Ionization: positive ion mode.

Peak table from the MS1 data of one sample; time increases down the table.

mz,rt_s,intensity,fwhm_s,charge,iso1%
391.280,371,4.1e0,5,-,-
100.510,372,1.7e1,13,-,-
113.018,372,7.1e0,5,-,-
641.152,372,3.0e0,3,-,-
112.018,372,2.7e1,17,-,-
114.975,372,1.3e1,8,-,-
130.006,372,9.1e0,3,-,-
165.981,372,5.1e0,3,-,-
112.962,373,1.5e1,7,-,-
149.957,374,1.3e1,5,-,-
847.244,375,2.0e0,4,-,-
117.950,376,1.3e1,5,-,-
509.146,376,6.1e0,6,-,-
127.974,376,6.1e0,4,-,-
185.990,376,4.1e0,6,-,-
689.213,377,2.6e1,5,-,-
179.149,377,1.9e1,5,-,-
111.988,377,1.9e1,5,-,-
161.133,377,1.6e1,4,-,-
180.156,377,5.1e0,4,-,-
139.988,378,1.2e1,7,-,-
156.973,379,9.9e0,6,-,-
481.331,380,1.6e1,5,-,-
130.008,380,7.4e0,7,-,-
171.149,380,3.0e0,6,-,-
473.148,380,2.0e0,4,-,-
273.074,380,2.0e0,3,-,-
258.891,380,8.1e0,6,-,-
670.204,380,3.1e0,4,-,-
115.968,381,1.4e1,4,-,-
117.935,381,5.1e0,3,-,-
154.990,381,1.5e1,5,-,-
475.145,381,7.7e0,4,-,-
114.972,382,1.1e1,5,-,-
102.090,382,9.1e0,6,-,-
281.229,383,1.0e1,3,-,-
102.012,383,9.1e0,5,-,-
600.364,383,5.1e0,3,-,-
158.002,384,1.5e1,6,-,-
156.968,384,1.4e1,6,-,-
